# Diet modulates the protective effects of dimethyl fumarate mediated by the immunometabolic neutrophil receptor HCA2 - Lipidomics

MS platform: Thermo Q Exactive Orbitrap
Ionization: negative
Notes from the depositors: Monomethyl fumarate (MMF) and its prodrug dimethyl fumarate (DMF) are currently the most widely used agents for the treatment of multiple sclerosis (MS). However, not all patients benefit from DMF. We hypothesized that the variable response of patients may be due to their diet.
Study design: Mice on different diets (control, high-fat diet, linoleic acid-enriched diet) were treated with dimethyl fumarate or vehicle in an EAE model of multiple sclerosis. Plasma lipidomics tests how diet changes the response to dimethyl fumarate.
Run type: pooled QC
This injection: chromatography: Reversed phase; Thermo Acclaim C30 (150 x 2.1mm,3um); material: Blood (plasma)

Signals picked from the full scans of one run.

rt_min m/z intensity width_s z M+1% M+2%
23.61 1154.930 5.1e4 198 - - -
23.61 1221.020 4.6e4 33 1 94 -
23.61 649.369 4.2e4 10 - - -
23.61 438.099 3.6e4 13 - - -
23.61 650.365 3.5e4 22 - - -
23.61 734.459 3.3e4 29 - - -
23.61 728.511 3.2e4 13 - - -
23.61 1379.180 3.1e4 75 - - -
23.61 1361.177 3.1e4 74 - - -
23.61 1417.239 3.1e4 111 - - -
23.61 928.682 3.1e4 24 - - -
23.61 696.398 3.0e4 16 - - -
23.66 1066.808 4.0e4 89 - - -
23.68 1326.734 3.4e4 277 - - -
23.68 923.825 3.3e4 76 - - -
23.68 1418.242 3.2e4 117 - - -
23.68 1150.801 3.0e4 163 - - -
23.70 901.853 3.7e4 49 - - -
23.73 719.861 3.6e4 137 - - -
23.77 896.839 4.1e4 29 - - -
23.80 998.822 4.2e4 100 - - -
23.82 833.865 4.6e4 75 - - -
23.82 794.863 4.5e4 150 - - -
23.82 828.851 3.6e4 27 - - -
23.82 962.835 3.4e4 138 - - -
23.85 548.943 5.9e4 368 - - -
23.85 715.848 4.1e4 225 - - -
23.87 787.849 3.1e4 138 - - -
23.89 1190.757 4.9e4 307 1 38 -
23.94 1134.797 3.3e4 79 - - -
24.01 971.834 3.3e4 107 - - -
24.01 1032.815 2.9e4 138 - - -
24.04 969.841 3.8e4 77 - - -
24.04 782.915 3.6e4 209 - - -
24.08 905.066 6.1e4 333 - - -
24.08 1056.780 4.6e4 263 - - -
24.13 1014.826 3.8e4 131 - - -
24.13 850.904 3.4e4 259 - - -
24.15 840.874 3.6e4 155 - - -
24.20 769.090 7.3e4 340 - - -
24.23 1295.086 2.9e4 191 - - -
24.25 1239.023 4.4e4 136 - - -
24.25 935.846 3.3e4 176 - - -
24.28 1126.897 5.1e4 124 - - -
24.28 894.845 3.6e4 54 - - -
24.28 1194.996 3.0e4 124 - - -
24.30 1108.895 3.2e4 84 - - -
24.32 1408.215 3.0e4 55 - - -
24.37 1192.990 5.5e4 171 - - -
24.37 1210.993 3.9e4 197 - - -
24.39 861.857 6.0e4 257 - - -
24.39 1013.817 5.4e4 139 - - -
24.39 772.885 3.1e4 216 - - -
24.41 964.827 3.2e4 104 - - -
24.44 1003.835 3.1e4 119 - - -
24.44 1241.024 2.9e4 146 - - -
24.47 1249.050 4.9e4 98 - - -
24.49 1164.959 5.1e4 191 1 85 -
24.53 1127.900 3.5e4 119 - - -
24.56 1037.828 3.4e4 131 - - -
24.56 987.800 3.2e4 172 - - -
24.60 821.843 3.4e4 140 - - -
24.65 1184.962 3.4e4 152 - - -
24.70 1277.082 4.1e4 138 1 100 -
24.70 1038.816 3.0e4 226 - - -
24.72 1136.926 4.5e4 198 1 89 -
24.72 1128.898 3.5e4 88 - - -
24.72 1268.058 3.5e4 102 1 100 -
24.74 1155.932 4.1e4 132 1 88 -
24.74 1240.026 4.0e4 181 - - -
24.74 1098.867 3.2e4 55 - - -
24.74 1306.117 3.1e4 134 - - -
24.77 1211.997 3.9e4 103 1 85 -
24.81 1565.964 2.1e5 8 - - -
24.81 1465.969 2.0e5 6 - - -
24.81 1665.959 1.9e5 11 - - -
24.81 1365.977 1.5e5 6 - - -
24.81 1265.984 6.3e4 45 - - -
24.91 821.842 3.7e4 45 - - -
24.93 1204.775 4.6e4 255 - - -
24.96 1092.844 5.1e4 796 - - -
24.98 697.889 3.3e4 42 - - -
24.98 1070.795 3.2e4 52 - - -
25.08 1217.779 3.0e4 201 1 93 -
25.23 1665.961 4.3e4 17 - - -
25.38 1361.176 3.2e4 96 - - -
25.50 1272.761 3.8e4 55 - - -
25.68 1217.776 3.4e4 25 - - -
25.73 987.800 2.9e4 75 - - -
25.79 1565.964 6.1e4 11 - - -
25.79 1665.960 5.6e4 8 - - -
25.86 634.889 5.2e4 21 - - -
26.04 1334.149 2.9e4 33 - - -
26.07 1250.053 4.5e4 40 1 48 -
26.23 724.430 4.3e4 11 - - -
26.23 778.495 3.4e4 98 - - -
26.25 1665.960 4.7e4 11 - - -
26.25 483.797 2.9e4 17 - - -
26.32 1150.800 3.3e4 8 - - -
26.46 929.844 6.1e4 98 - - -
26.46 970.828 3.0e4 95 - - -
26.48 1133.802 3.4e4 268 - - -
26.50 867.858 4.2e4 7 - - -
26.55 1134.796 3.7e4 21 - - -
26.55 1269.771 3.0e4 129 1 67 -
26.57 969.839 3.7e4 53 - - -
26.64 1027.834 3.2e4 233 - - -
26.80 1201.787 3.2e4 124 - - -
26.89 1296.805 3.2e4 103 - - -
26.89 1486.752 3.2e4 60 - - -
26.93 799.870 4.3e4 28 - - -
26.93 1540.723 2.9e4 69 - - -
27.09 848.866 3.5e4 53 - - -
27.09 1066.809 3.3e4 87 - - -
27.09 1055.787 3.1e4 25 - - -
27.13 1326.731 3.2e4 49 - - -
27.16 793.838 2.9e4 34 - - -
27.18 826.856 4.7e4 23 - - -
27.47 1037.827 3.3e4 27 - - -
27.49 1124.767 3.2e4 95 - - -
27.52 647.861 3.0e4 39 - - -
27.61 702.877 4.3e4 159 - - -
27.61 770.864 3.3e4 276 - - -
27.70 498.914 3.3e4 13 - - -
27.76 1665.959 3.1e4 10 - - -
27.90 1340.749 2.9e4 30 - - -
27.95 1081.803 4.6e4 49 - - -
27.99 1003.833 3.0e4 24 - - -
28.08 1565.964 1.9e5 8 - - -
28.08 1465.970 1.6e5 5 - - -
28.08 1665.959 1.6e5 7 - - -
28.08 1365.978 1.2e5 5 - - -
28.24 916.630 3.5e4 19 - - -
28.40 1147.818 3.2e4 59 - - -
28.60 731.883 4.3e4 11 - - -
28.93 1042.811 3.2e4 46 - - -
29.11 1296.805 3.3e4 182 - - -
29.29 900.649 3.4e4 13 - - -
29.45 498.914 2.9e4 114 - - -
29.47 566.901 4.6e4 75 - - -
29.54 1258.745 4.0e4 9 - - -
29.54 1472.736 3.2e4 98 - - -
29.58 784.573 3.8e4 18 - - -
29.65 691.452 3.0e4 96 - - -
29.67 1014.825 3.3e4 54 - - -
29.67 735.461 3.1e4 253 - - -
29.77 962.831 3.0e4 79 - - -
29.79 1037.826 2.9e4 30 - - -
29.86 380.885 3.0e4 260 - - -
30.01 1218.786 3.3e4 9 - - -
30.05 1408.734 3.0e4 47 - - -
30.10 902.839 3.0e4 102 - - -
30.12 842.785 3.8e4 251 - - -
30.39 855.617 3.2e4 42 - - -
30.39 778.494 3.1e4 33 - - -
30.41 867.857 4.0e4 89 - - -
30.41 1277.082 2.9e4 83 - - -
30.48 569.855 3.0e4 194 - - -
30.85 929.818 3.1e4 17 - - -
30.97 1364.793 3.5e4 35 - - -
31.01 1326.732 3.9e4 75 - - -
31.10 1137.929 3.4e4 15 - - -
31.13 910.773 4.4e4 261 - - -
31.15 908.779 3.0e4 62 - - -
31.20 634.889 4.5e4 37 - - -
31.29 469.782 3.8e4 62 - - -
31.33 1565.964 4.5e4 9 - - -
31.33 1665.960 3.6e4 36 - - -
31.48 1192.756 3.0e4 9 - - -
31.51 992.775 2.9e4 53 - - -
31.91 704.817 3.1e4 19 - - -
31.99 1283.789 2.9e4 66 - - -
32.14 688.742 3.1e4 193 - - -
32.17 677.400 1.2e5 559 - - -
32.17 798.552 8.3e4 19 - - -
32.17 668.366 6.2e4 477 - - -
32.17 771.523 4.8e4 342 - - -
32.17 1665.958 3.8e4 14 - - -
32.19 700.443 6.1e4 60 - - -
32.19 695.403 3.5e4 45 - - -
32.42 929.819 3.4e4 35 - - -
32.53 787.848 3.1e4 7 - - -
32.53 690.881 3.0e4 81 - - -
32.81 750.463 3.6e4 458 - - -
32.86 756.541 4.4e4 77 1 50 -
32.88 1272.761 3.6e4 72 - - -
32.88 1134.797 3.3e4 63 - - -
32.88 636.829 2.9e4 44 - - -
32.93 929.819 3.0e4 15 - - -
32.97 1277.082 3.0e4 44 - - -
33.02 1124.767 3.0e4 204 - - -
33.24 908.860 3.3e4 11 - - -
33.26 718.481 3.9e4 159 1 55 -
33.26 998.819 3.8e4 13 - - -
33.26 867.857 3.4e4 42 - - -
33.28 799.555 4.8e4 48 - - -
33.28 1003.833 3.1e4 15 - - -
33.30 962.831 3.2e4 127 - - -
33.30 453.905 3.0e4 475 - - -
33.32 969.840 3.4e4 68 - - -
